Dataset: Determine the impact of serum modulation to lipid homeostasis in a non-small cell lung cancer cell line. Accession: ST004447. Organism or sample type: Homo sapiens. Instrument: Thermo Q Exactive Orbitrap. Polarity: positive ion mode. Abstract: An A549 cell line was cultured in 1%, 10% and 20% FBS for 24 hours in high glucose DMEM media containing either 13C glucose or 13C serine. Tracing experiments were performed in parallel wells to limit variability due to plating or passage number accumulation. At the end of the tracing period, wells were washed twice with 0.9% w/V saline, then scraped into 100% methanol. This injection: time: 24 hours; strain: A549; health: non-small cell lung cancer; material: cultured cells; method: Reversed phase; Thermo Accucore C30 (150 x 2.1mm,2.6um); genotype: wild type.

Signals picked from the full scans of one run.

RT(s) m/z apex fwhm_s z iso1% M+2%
1610 437.221 6.7e4 29 - - -
1611 973.938 7.8e4 7 - - -
1611 217.104 7.5e4 254 - - -
1611 543.339 6.9e4 19 - - -
1611 464.130 6.6e4 23 - - -
1611 825.772 6.5e4 6 - - -
1611 485.112 6.4e4 19 - - -
1611 204.081 6.1e4 55 - - -
1612 965.911 1.0e5 8 - - -
1612 347.169 6.0e4 24 - - -
1612 967.918 7.6e4 13 - - -
1613 694.649 1.5e5 8 1 63 -
1613 233.078 6.4e4 6 - - -
1615 573.329 6.3e4 6 - - -
1616 285.009 6.6e4 10 - - -
1616 465.448 6.3e4 12 - - -
1616 516.292 8.6e4 192 - - -
1616 281.153 6.1e4 5 - - -
1617 720.664 8.9e4 10 - - -
1617 722.670 7.9e4 6 - - -
1617 366.248 6.7e4 3 - - -
1619 528.373 6.8e4 16 - - -
1620 746.520 8.3e4 222 - - -
1620 631.193 7.1e4 34 - - -
1620 441.325 6.8e4 80 - - -
1620 796.738 6.7e4 26 - - -
1620 543.339 6.4e4 6 - - -
1620 467.428 6.1e4 65 - - -
1621 614.179 7.2e4 44 - - -
1621 925.272 6.2e4 6 - - -
1622 668.727 7.1e4 10 - - -
1622 318.191 6.9e4 148 - - -
1622 1143.204 6.2e4 9 - - -
1622 949.929 6.1e4 10 - - -
1623 359.028 7.0e4 122 - - -
1623 647.573 1.6e5 8 1 54 -
1623 849.633 6.6e4 19 - - -
1623 284.294 6.1e4 13 - - -
1624 1267.201 1.1e5 6 1 82 -
1625 322.176 7.9e4 4 - - -
1625 261.242 6.2e4 19 - - -
1626 1281.349 7.0e4 20 - - -
1626 543.339 7.0e4 5 - - -
1627 575.560 7.1e4 35 - - -
1627 776.709 6.3e4 5 - - -
1627 772.696 1.1e5 7 1 72 107
1627 233.078 6.8e4 35 - - -
1628 906.672 8.9e4 162 - - -
1629 913.819 6.9e4 8 - - -
1629 448.185 6.6e4 31 - - -
1630 541.793 6.8e4 20 - - -
1630 673.492 6.4e4 37 - - -
1630 347.169 6.7e4 16 - - -
1630 700.425 6.0e4 9 - - -
1631 491.373 7.5e4 55 - - -
1631 552.485 8.3e4 101 - - -
1631 999.288 6.1e4 19 - - -
1631 565.353 6.0e4 9 - - -
1632 426.306 6.7e4 77 - - -
1633 332.221 6.4e4 13 - - -
1634 437.221 6.1e4 38 - - -
1634 630.331 1.7e5 267 - - -
1634 896.296 8.4e4 210 - - -
1634 462.352 6.7e4 11 - - -
1635 543.339 7.0e4 17 - - -
1635 764.573 6.9e4 10 - - -
1635 538.162 6.2e4 17 - - -
1636 227.039 6.2e4 8 - - -
1637 425.214 7.5e4 106 - - -
1638 998.286 6.6e4 44 - - -
1638 596.378 6.2e4 108 - - -
1640 1354.369 9.2e4 33 - - -
1642 464.130 7.7e4 38 - - -
1642 852.249 7.4e4 123 - - -
1642 1356.323 7.0e4 12 - - -
1644 923.882 9.3e4 11 - - -
1644 389.250 7.4e4 74 - - -
1644 984.275 6.9e4 42 - - -
1645 892.540 7.4e4 108 - - -
1645 391.108 6.7e4 19 - - -
1645 401.075 6.0e4 20 - - -
1647 519.137 7.9e4 595 - - -
1648 253.158 6.6e4 97 - - -
1648 330.208 6.3e4 12 - - -
1648 499.313 6.0e4 7 - - -
1649 322.176 8.8e4 8 - - -
1649 390.222 7.3e4 16 - - -
1649 1058.294 6.5e4 8 - - -
1649 618.326 6.2e4 48 - - -
1649 686.682 6.1e4 7 - - -
1650 716.435 7.2e4 137 - - -
1653 705.211 6.6e4 12 - - -
1654 1354.368 9.0e4 130 - - -
1654 1019.956 8.1e4 8 - - -
1654 287.163 7.1e4 117 - - -
1654 575.257 6.8e4 25 - - -
1654 299.043 6.3e4 10 - - -
1655 1017.950 7.6e4 8 - - -
1656 521.326 6.9e4 27 - - -
1656 1020.961 7.0e4 5 1 88 -
1656 892.541 6.2e4 5 - - -
1657 922.878 1.4e5 10 1 53 -
1657 1315.318 6.6e4 8 - - -
1658 512.493 6.3e4 3 - - -
1659 910.257 8.9e4 264 - - -
1659 994.946 6.7e4 8 - - -
1659 1058.295 6.6e4 30 - - -
1659 996.953 6.1e4 5 - - -
1659 389.250 6.0e4 2 - - -
1659 991.934 9.3e4 8 1 67 94
1659 999.961 8.3e4 8 1 56 89
1659 926.267 6.4e4 4 - - -
1660 1003.975 9.5e4 9 - - -
1660 267.174 7.6e4 12 - - -
1660 465.127 6.3e4 34 - - -
1660 432.280 6.1e4 8 - - -
1661 1005.984 7.9e4 6 - - -
1661 995.948 7.4e4 16 - - -
1661 997.956 8.0e4 6 - - -
1661 796.738 7.3e4 10 - - -
1661 595.585 6.8e4 16 - - -
1661 988.926 6.6e4 6 - - -
1663 584.291 6.5e4 101 - - -
1663 764.573 6.2e4 25 - - -
1664 429.372 6.8e4 11 - - -
1665 543.339 7.6e4 28 - - -
1665 330.209 6.8e4 16 - - -
1665 533.528 6.2e4 59 - - -
1667 399.250 1.5e5 883 - - -
1667 426.306 7.6e4 20 - - -
1667 390.222 6.3e4 6 - - -
1668 549.415 9.0e4 135 - - -
1668 696.664 2.0e5 8 1 51 74
1668 696.758 7.2e4 23 - - -
1668 251.185 6.7e4 12 - - -
1669 369.351 1.7e5 9 1 31 -
1670 595.164 6.7e4 55 - - -
1672 523.204 6.7e4 5 - - -
1672 464.129 6.7e4 5 - - -
1672 267.089 6.3e4 24 - - -
1673 575.257 6.5e4 43 - - -
1673 330.208 6.3e4 13 - - -
1673 521.326 7.9e4 7 - - -
1673 389.250 7.0e4 40 - - -
1673 984.275 6.9e4 47 - - -
1673 420.222 6.2e4 16 - - -
1673 614.179 6.1e4 26 - - -
1673 926.266 6.0e4 6 - - -
1674 449.432 7.5e4 260 - - -
1674 1356.323 7.0e4 29 - - -
1674 595.585 6.7e4 15 - - -
1674 584.291 8.5e4 38 - - -
1674 977.960 6.8e4 9 - - -
1674 418.231 6.7e4 9 - - -
1674 975.953 6.4e4 8 - - -
1675 482.153 1.1e5 518 - - -
1676 967.926 6.6e4 7 1 74 88
1676 965.921 6.3e4 9 - - -
1676 429.372 6.0e4 12 - - -
1678 557.175 6.0e4 22 - - -
1679 397.299 6.5e4 6 - - -
1679 796.737 6.2e4 6 - - -
1680 491.373 8.6e4 34 - - -
1681 937.897 1.2e5 9 1 40 -
1681 390.110 8.3e4 156 - - -
1683 673.492 6.2e4 41 - - -
1684 936.895 1.7e5 10 - - -
1684 204.080 6.4e4 26 - - -
1684 1132.313 8.0e4 144 - - -
1684 849.633 7.5e4 56 - - -
1684 521.326 7.4e4 16 - - -
1684 342.112 6.9e4 25 - - -
1684 596.379 6.4e4 34 - - -
1684 998.286 6.2e4 22 - - -
1685 322.176 7.9e4 5 - - -
1685 363.252 7.6e4 222 - - -
1686 541.793 8.4e4 29 - - -
1686 340.393 6.1e4 20 - - -
1686 670.648 1.8e5 8 1 44 -
1686 520.395 7.8e4 19 - - -
1687 369.351 1.7e5 9 - - -
1687 330.208 6.2e4 13 - - -
1691 269.189 1.6e5 618 - - -
1691 631.192 7.4e4 64 - - -
1693 331.190 6.2e4 33 - - -
1693 688.519 6.9e4 12 - - -
1693 347.169 6.4e4 63 - - -
1693 420.222 6.3e4 10 - - -
1693 973.254 6.1e4 3 - - -
1694 950.910 1.1e5 12 1 68 -
1694 543.339 6.5e4 12 - - -
1694 285.009 6.1e4 20 - - -
1694 390.222 8.3e4 16 - - -
1694 470.332 6.2e4 19 - - -
1695 1058.294 6.4e4 27 - - -
1696 496.348 6.8e4 135 - - -
1697 253.158 7.0e4 42 - - -
1700 999.287 7.2e4 39 - - -
1700 716.435 6.5e4 28 - - -
1700 521.117 6.5e4 3 - - -
